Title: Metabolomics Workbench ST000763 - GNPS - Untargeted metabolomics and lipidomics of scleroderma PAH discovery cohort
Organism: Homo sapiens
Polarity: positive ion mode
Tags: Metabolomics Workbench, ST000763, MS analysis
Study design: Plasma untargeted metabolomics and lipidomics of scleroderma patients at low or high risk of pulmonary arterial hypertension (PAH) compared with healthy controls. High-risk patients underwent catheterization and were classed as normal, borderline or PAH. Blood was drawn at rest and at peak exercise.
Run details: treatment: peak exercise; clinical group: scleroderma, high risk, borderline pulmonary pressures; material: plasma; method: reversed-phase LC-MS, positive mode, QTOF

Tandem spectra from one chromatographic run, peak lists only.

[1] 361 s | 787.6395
mz,intensity
184.0729,30
727.5728,6
728.4741,3
729.5900,100

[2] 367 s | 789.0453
mz,intensity
184.0717,10
419.2572,1
478.3208,4
478.3640,1
550.3241,6
603.5284,3
605.4938,3
624.5060,3
733.5715,1
789.0351,100

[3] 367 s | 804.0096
mz,intensity
125.0010,6
184.0728,99
185.0784,13
621.4880,23
745.4772,35
782.5110,5
782.5661,76
783.5773,100
784.5723,40
804.0159,7

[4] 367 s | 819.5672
mz,intensity
184.0729,29
185.0738,4
720.5647,6
732.5429,61
760.4845,5
761.5696,11
806.5438,7
807.5709,5
808.5738,24
819.5681,100

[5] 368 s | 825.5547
mz,intensity
184.0729,10
478.3300,10
550.3148,2
550.3344,5
767.5696,20
767.6160,3
806.5489,3
808.5643,4
821.5672,2
825.5641,100

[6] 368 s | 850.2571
mz,intensity
184.0729,10
223.0677,5
281.0529,11
341.0171,10
355.0695,39
371.1020,29
429.0856,18
445.1204,20
815.2186,13
850.2464,100

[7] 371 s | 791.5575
mz,intensity
184.0727,25
782.5668,100
783.5706,89

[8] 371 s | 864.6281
mz,intensity
526.3232,16
580.5257,24
608.3504,26
623.5123,24
624.5037,87
764.5191,23
765.5170,100
765.5565,38
782.5573,16
806.5701,77

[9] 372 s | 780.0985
mz,intensity
146.9811,2
184.0730,48
185.0759,6
575.5053,3
597.4854,19
721.4775,23
758.5667,65
759.5719,100
760.5729,56

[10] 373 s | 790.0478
mz,intensity
184.0766,4
478.3317,10
479.3344,6
502.3344,5
503.3338,3
526.3301,5
576.5208,3
661.9280,5
759.5896,3
790.0419,100

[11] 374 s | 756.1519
mz,intensity
86.0968,5
184.0730,100
185.0746,11
731.5967,2

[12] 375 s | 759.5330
mz,intensity
86.0980,4
125.0000,10
184.0724,100
184.8560,2
184.9609,5
185.0748,36
496.3400,2
497.3417,4
576.5054,2
757.1483,15

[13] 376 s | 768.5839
mz,intensity
184.0721,19
579.5327,100
751.5443,7
758.5663,6
759.5682,14
760.5740,13
761.5748,4
768.5835,88

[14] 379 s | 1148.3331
mz,intensity
184.0702,17
758.5652,43
758.5877,37
759.5698,23
760.5751,13
780.5482,88
784.5839,16
784.6115,12
808.5815,63
1148.3248,100

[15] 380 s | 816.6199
mz,intensity
184.0735,19
576.5044,3
717.5274,3
758.5690,100

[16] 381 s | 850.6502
mz,intensity
100.1137,3
184.0709,3
579.5328,19
789.4810,1
790.4973,5
790.5783,1
790.6138,1
792.5807,14
833.5818,2
850.6508,100

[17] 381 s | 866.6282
mz,intensity
184.0737,11
808.5839,100
866.6310,31

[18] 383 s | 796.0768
mz,intensity
184.0730,72
606.5536,6
624.4996,7
747.4913,14
748.4950,9
784.5803,100
785.5871,65
786.5903,6
790.5814,20
796.0757,25

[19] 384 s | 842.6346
mz,intensity
184.0731,12
784.5836,100
842.6332,23

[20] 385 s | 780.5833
mz,intensity
146.9818,4
184.0733,100
575.5021,7
597.4868,33
625.5212,7
639.5312,7
721.4789,42
758.5695,75
759.5737,57

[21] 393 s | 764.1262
mz,intensity
184.0729,8
559.4998,3
579.5334,100
623.4975,6
705.4825,34
734.5636,4
736.5668,3
742.5721,12
754.5891,3
756.5529,3

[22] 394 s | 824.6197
mz,intensity
184.0732,15
185.0771,2
186.0789,1
725.5342,1
737.5707,1
766.5735,30
824.6077,100

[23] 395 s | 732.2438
mz,intensity
124.9992,3
184.0733,100
185.0762,11
714.6026,4

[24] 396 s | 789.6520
mz,intensity
184.0736,100
185.0729,6
437.3157,21
606.4884,8
730.4675,9
730.4918,23
731.6006,20
768.5848,28
769.5986,5
771.6338,21

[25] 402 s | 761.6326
mz,intensity
86.0982,4
125.0005,10
184.0729,100
184.9621,4
185.0754,41
496.3394,3
497.3410,4
578.5210,2
759.1570,15

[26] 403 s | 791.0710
mz,intensity
184.0718,51
185.0756,14
186.0769,12
605.5479,13
607.5225,11
731.5035,42
732.4799,9
782.5557,9
783.5602,18
791.0660,100

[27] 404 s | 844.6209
mz,intensity
184.0725,24
760.5804,2
761.5870,14
786.5973,77
834.5981,2
835.6018,4
836.6077,5
844.6211,100

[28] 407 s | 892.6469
mz,intensity
184.0720,7
526.3284,4
627.5435,3
652.5437,3
761.5938,2
792.6052,2
793.5639,15
809.6401,2
832.5580,3
834.5977,100

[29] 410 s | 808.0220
mz,intensity
184.0731,54
185.0767,7
749.5063,6
786.5991,65
787.6034,100
788.6060,39

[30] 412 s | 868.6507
mz,intensity
184.0731,11
810.5976,100
868.6475,17

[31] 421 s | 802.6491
mz,intensity
184.0727,27
185.0776,3
744.5880,100
774.6060,3

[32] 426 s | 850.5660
mz,intensity
184.0726,22
709.5135,3
762.5959,4
763.6038,21
768.5823,10
790.4935,10
791.4967,16
813.5941,3
813.6169,4
850.5759,100

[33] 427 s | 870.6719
mz,intensity
184.0725,10
812.6139,100
870.6613,28

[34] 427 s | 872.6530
mz,intensity
184.0732,14
785.6531,1
813.6138,2
814.6221,18
872.6522,100

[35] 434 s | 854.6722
mz,intensity
184.0738,11
796.6211,100
854.6739,21

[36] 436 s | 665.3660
mz,intensity
159.0789,7
215.1446,15
279.1148,7
297.1250,8
335.1822,8
511.1974,13
567.2600,55
605.3179,31
623.3259,100
665.3708,35

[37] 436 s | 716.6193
mz,intensity
100.1139,25
321.2090,14
322.2128,9
339.2899,37
378.2789,26
414.2901,8
506.3611,19
507.3694,6
575.5390,10
716.6165,100

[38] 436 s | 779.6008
mz,intensity
361.2742,55
362.2772,86
387.2888,58
388.2928,69
392.2917,31
393.2951,26
418.3081,58
419.3114,53
638.5572,100
761.5653,12

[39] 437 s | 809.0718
mz,intensity
184.0724,84
580.5332,20
624.5714,27
625.5694,100
748.5568,21
749.5690,61
784.5905,12
788.6096,26
789.5988,28
796.6196,11

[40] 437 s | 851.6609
mz,intensity
184.0730,10
185.0768,3
361.2733,16
392.2907,12
611.5423,10
752.5592,68
791.5044,10
792.5511,3
838.6274,3
851.6493,100

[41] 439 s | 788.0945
mz,intensity
184.0739,100
185.0766,4
786.0982,4

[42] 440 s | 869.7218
mz,intensity
184.0735,18
811.5964,10
811.6656,100
869.7172,28

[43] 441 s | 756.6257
mz,intensity
184.0736,4
236.2373,14
264.2685,8
558.5591,11
576.5721,37
594.5830,6
613.5547,8
614.5587,11
615.5620,100
738.6227,87

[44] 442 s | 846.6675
mz,intensity
184.0734,14
788.6151,100

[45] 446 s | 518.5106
mz,intensity
89.0577,2
89.0620,5
100.1119,5
133.0844,14
151.0959,36
435.2551,2
518.5120,100

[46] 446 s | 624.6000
mz,intensity
59.0635,19
88.1146,5
268.2960,6
327.2317,5
327.2522,39
435.3464,19
525.5523,27
589.5070,3
624.6039,100

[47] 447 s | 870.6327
mz,intensity
184.0730,6
687.5524,1
687.5750,3
811.5620,16
811.6703,1
812.6096,56
870.6298,100

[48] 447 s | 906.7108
mz,intensity
184.0726,7
848.6529,100
906.7016,15

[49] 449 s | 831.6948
mz,intensity
184.0735,23
773.6500,36
813.6774,1
831.6891,100

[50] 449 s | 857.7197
mz,intensity
184.0728,13
758.5698,3
798.6345,4
799.6550,100

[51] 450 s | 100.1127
mz,intensity
53.0413,4
55.0580,100
83.0878,69
100.1144,51

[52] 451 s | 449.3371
mz,intensity
59.0623,41
162.9475,9
350.1873,4
350.3396,8
366.1866,6
410.3044,28
419.3105,100
419.7871,4
419.8082,12
449.3360,50

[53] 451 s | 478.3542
mz,intensity
88.0763,45
88.1128,100
461.2775,19
478.3510,77

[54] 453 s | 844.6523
mz,intensity
184.0738,12
661.5488,6
682.6229,2
785.5447,27
786.5975,100

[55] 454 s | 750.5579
mz,intensity
88.0767,8
88.1136,97
184.0730,17
185.0769,6
495.2647,13
551.3271,24
607.3870,43
663.4524,100
748.1538,8

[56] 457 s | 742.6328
mz,intensity
100.1130,38
184.0740,39
337.2715,4
337.2845,6
406.3192,8
480.3374,4
601.5222,7
689.4999,6
699.4958,8
742.6305,100

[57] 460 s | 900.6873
mz,intensity
184.0730,13
602.3569,2
813.6835,42
842.6617,1
900.6813,100

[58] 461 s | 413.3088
mz,intensity
100.1155,1
157.0997,1
162.9480,11
184.0744,2
222.0159,3
264.2704,9
301.1284,3
301.1431,3
404.3050,27
413.3131,100

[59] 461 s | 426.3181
mz,intensity
100.1128,3
118.9193,3
162.9470,12
184.0762,3
222.0186,8
264.2706,12
396.7846,1
404.3244,2
417.3137,20
426.3204,100

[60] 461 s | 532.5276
mz,intensity
55.0207,2
89.0629,5
143.0157,22
151.0962,34
329.2162,26
333.3018,9
347.2299,2
515.4128,69
532.5320,100

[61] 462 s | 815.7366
mz,intensity
125.0008,3
184.0740,100
185.0773,43
186.0786,17
797.6814,12
813.0864,5

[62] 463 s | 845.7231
mz,intensity
184.0742,18
787.6676,100
845.7168,21

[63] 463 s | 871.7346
mz,intensity
184.0737,15
813.6833,100
871.7378,15

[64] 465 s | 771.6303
mz,intensity
184.0728,4
264.2688,4
612.6063,20
630.6165,71
710.5817,3
753.6269,10
771.6317,100

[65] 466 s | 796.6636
mz,intensity
184.0731,79
262.2534,18
598.5909,11
616.6013,42
634.6109,6
737.5453,21
778.6517,100

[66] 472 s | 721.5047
mz,intensity
59.0627,3
59.0706,1
100.1122,1
184.0734,3
296.2890,1
579.5278,1
579.5472,3
580.4968,1
580.5388,20
721.5036,100

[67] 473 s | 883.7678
mz,intensity
184.0739,7
236.2333,3
264.2677,7
586.5934,4
604.5990,37
766.6542,100
784.6682,50
823.6671,14
825.6551,93
883.7608,81

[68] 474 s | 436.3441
mz,intensity
100.1109,5
149.0238,38
167.0337,8
223.0926,4
279.1555,12
293.1678,5
353.1955,5
391.2834,61
419.3238,6
436.3424,100

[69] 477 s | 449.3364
mz,intensity
59.0634,69
84.0810,3
100.1116,3
350.1716,3
350.3437,19
419.3251,9
419.7893,3
420.3146,16
428.8164,2
449.3381,100

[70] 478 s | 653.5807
mz,intensity
59.0643,24
338.2797,6
355.2877,9
356.2851,9
356.3260,4
520.4481,4
576.5077,7
618.5679,4
635.6116,5
653.5719,100

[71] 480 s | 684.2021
mz,intensity
147.0656,2
207.0323,3
221.0847,5
266.9981,2
281.0493,4
341.0174,21
355.0698,13
400.9829,3
429.0889,31
684.2009,100

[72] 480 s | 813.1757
mz,intensity
184.0724,100
632.6282,7
640.6006,10
650.6490,7
764.5878,16
765.5949,13
794.6789,9
801.6795,74
802.6868,65
813.1683,69

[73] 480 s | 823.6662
mz,intensity
640.5981,11
764.5896,22
821.0344,1
823.6614,100

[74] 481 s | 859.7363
mz,intensity
184.0725,17
801.6809,100
859.7253,30

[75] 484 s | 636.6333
mz,intensity
59.0628,6
264.2698,36
282.2816,13
337.2752,12
339.2904,6
537.5369,34
600.6229,8
601.5158,11
618.6199,96
636.6383,100

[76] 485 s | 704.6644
mz,intensity
59.0632,11
184.0737,3
262.2545,1
628.5994,4
646.6116,1
704.6651,100

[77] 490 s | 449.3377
mz,intensity
59.0619,63
84.0817,3
100.1134,1
350.3418,13
410.3379,8
419.3182,3
419.3460,7
428.3358,1
449.3367,100

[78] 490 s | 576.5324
mz,intensity
100.1163,6
227.1990,2
484.8022,10
559.3915,15
559.4784,8
576.5255,100

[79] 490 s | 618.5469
mz,intensity
88.0764,25
88.1112,3
100.1106,2
250.2571,9
251.2524,5
252.2736,14
266.2740,2
600.4623,10
618.5479,100

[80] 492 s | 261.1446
mz,intensity
98.9756,100
99.9802,28
140.0023,45
141.0022,35
159.0317,17
160.0340,36
177.0773,9
200.0278,6
201.0243,34
201.0608,36

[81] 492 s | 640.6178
mz,intensity
282.2764,3
340.2952,5
341.2999,7
367.3385,3
604.6045,6
605.5442,10
605.5653,5
622.6149,63
623.5518,4
640.6243,100

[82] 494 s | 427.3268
mz,intensity
100.1165,3
101.1143,2
104.1101,1
136.9333,2
162.9468,15
184.0735,4
222.0177,4
264.2690,11
418.3215,24
427.3288,100

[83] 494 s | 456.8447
mz,intensity
162.9466,15
222.0214,8
222.0350,6
264.2599,18
295.2177,10
418.3234,33
426.8202,4
427.3275,100
427.8221,28
456.8451,36

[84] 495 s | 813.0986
mz,intensity
184.0720,64
264.2730,31
614.6095,10
614.6418,8
632.6359,55
788.6378,5
794.6874,100
809.5941,9
810.6193,20
813.0930,18

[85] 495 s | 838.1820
mz,intensity
654.6153,72
655.6211,13
778.6069,100
779.6090,37
838.1810,29

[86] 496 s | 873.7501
mz,intensity
184.0734,15
815.6989,100
873.7504,18

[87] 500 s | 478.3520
mz,intensity
88.0771,35
88.1132,100
264.2681,3
391.2938,3
418.3328,6
418.8233,6
427.3202,2
427.3400,4
427.8333,14
427.8564,2

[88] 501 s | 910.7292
mz,intensity
184.0727,7
492.3678,3
852.6821,100
910.7341,16

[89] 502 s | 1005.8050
mz,intensity
280.2617,11
282.2792,75
308.2960,20
583.4966,8
609.5244,40
611.5334,7
748.5199,8
837.6432,7
904.7096,14
988.7607,100

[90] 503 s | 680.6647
mz,intensity
59.0635,14
100.1137,2
381.3007,2
383.3162,4
491.4096,5
604.6009,4
607.3930,2
662.6432,2
663.4528,8
680.6641,100

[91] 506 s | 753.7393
mz,intensity
59.0642,11
132.1377,30
362.2672,7
393.2905,8
570.5312,7
636.6247,32
654.6376,100
666.6431,10
671.6111,59
753.7460,60

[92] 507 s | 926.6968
mz,intensity
243.0762,3
351.1321,3
407.1982,3
589.4005,2
629.4902,2
743.6263,3
809.7092,2
827.6687,4
867.6162,17
926.6975,100

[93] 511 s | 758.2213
mz,intensity
147.0657,2
184.0734,2
221.0830,3
281.0514,13
341.0176,7
355.0688,4
415.0341,5
429.0891,7
503.1024,13
758.2193,100

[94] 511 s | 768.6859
mz,intensity
88.1133,18
184.0727,100
282.2822,31
310.3126,43
361.2758,26
579.5275,28
627.5297,34
669.6491,25
751.5375,17
768.6932,63

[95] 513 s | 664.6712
mz,intensity
59.0631,6
278.2845,11
279.2881,16
280.2920,7
565.5674,9
628.6239,9
629.5370,17
646.6394,100
647.6703,4
664.6634,84

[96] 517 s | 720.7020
mz,intensity
59.0625,6
184.0739,2
369.3485,2
579.5331,13
605.5565,1
619.6210,4
621.6321,3
633.6349,2
644.6372,2
720.6946,100

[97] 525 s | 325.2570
mz,intensity
88.1129,100
127.0864,11
196.1454,25
208.1695,34
223.1084,14
238.1626,12
242.1102,16
242.1876,16
308.2525,14
325.2614,35

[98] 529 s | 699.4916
mz,intensity
120.9655,1
369.3499,1
370.3540,1
447.2389,1
579.5327,17
601.5142,23
699.4895,100

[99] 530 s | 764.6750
mz,intensity
88.1136,3
100.1125,14
184.0729,2
579.5346,26
647.6522,4
659.6547,8
665.5638,2
665.6637,6
677.6603,3
764.6737,100

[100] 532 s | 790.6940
mz,intensity
83.0866,1
100.1124,11
184.0720,2
605.5449,1
672.6247,1
673.6232,1
730.5768,1
790.6894,100

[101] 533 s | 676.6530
mz,intensity
184.0712,3
262.2496,3
264.2675,13
278.2829,3
290.2845,7
292.3012,9
640.6448,14
658.6497,100
672.6201,6
676.6480,62

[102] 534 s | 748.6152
mz,intensity
184.0741,4
369.3432,1
432.3518,18
630.6255,1
631.6108,1
633.6172,2
640.5801,1
648.4644,7
649.4651,14
748.6133,100

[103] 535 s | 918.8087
mz,intensity
100.1130,4
184.0738,3
823.4744,6
831.7072,8
836.6752,3
853.5140,3
859.6028,2
880.7249,2
900.7753,2
918.8069,100

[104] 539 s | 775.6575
mz,intensity
59.0635,5
184.0738,5
262.2538,8
290.2847,3
445.2033,6
640.6359,6
658.6494,66
676.6582,23
715.4578,26
775.6514,100

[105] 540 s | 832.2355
mz,intensity
184.0731,2
221.0848,4
281.0518,6
341.0194,3
355.0704,20
415.0373,3
429.0887,4
503.1088,3
577.1290,2
832.2371,100

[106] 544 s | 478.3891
mz,intensity
88.0768,14
88.1135,100
478.3850,95

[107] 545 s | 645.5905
mz,intensity
71.0872,7
85.1039,5
98.9834,11
113.1334,3
127.1459,4
183.2130,11
281.1924,16
459.2625,4
463.3877,13
645.5944,100

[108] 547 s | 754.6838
mz,intensity
88.0770,5
88.1128,16
551.5068,1
613.5533,2
639.5659,1
649.6752,4
654.6818,1
667.6852,7
696.6437,2
754.6758,100

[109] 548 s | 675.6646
mz,intensity
360.3521,39
640.6273,100
658.6389,3
675.6661,14

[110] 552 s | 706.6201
mz,intensity
147.1161,3
161.1311,3
184.0739,3
303.2295,4
367.3358,18
369.3517,100
385.3475,3
671.5763,33
688.6830,4
689.7267,4

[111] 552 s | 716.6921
mz,intensity
59.0632,25
716.6899,100

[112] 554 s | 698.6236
mz,intensity
425.3624,12
439.3798,15
453.3915,16
467.4091,6
481.4272,8
495.4398,4
509.4579,14
523.4723,5
537.4916,5
698.6161,100

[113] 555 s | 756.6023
mz,intensity
100.1133,7
184.0725,1
337.2401,12
397.2914,3
416.3137,1
573.4884,1
696.5843,25
738.6125,1
754.2079,1
756.6029,100

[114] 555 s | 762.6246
mz,intensity
463.3762,56
465.3930,100
467.4102,12
491.4089,39
517.4245,15
545.4547,21
573.4886,31
601.5176,46
680.6218,32
745.6326,20

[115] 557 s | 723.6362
mz,intensity
59.0627,10
88.1135,15
268.2996,5
608.5665,8
618.6565,7
636.6656,49
660.6661,8
663.4542,8
688.6228,3
723.6373,100

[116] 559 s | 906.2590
mz,intensity
207.0343,1
221.0864,4
281.0504,4
295.1075,1
341.0180,4
355.0690,10
415.0453,1
429.0875,15
503.1063,2
906.2546,100

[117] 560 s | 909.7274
mz,intensity
184.0736,1
597.4872,8
598.4904,16
599.5038,8
600.5052,17
602.5184,2
612.4634,2
874.7087,1
892.7059,11
909.7377,100

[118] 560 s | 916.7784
mz,intensity
599.4979,7
601.5175,4
603.5299,10
616.4960,3
617.5089,6
619.5170,4
821.4705,9
851.5128,4
881.7526,46
916.7869,100
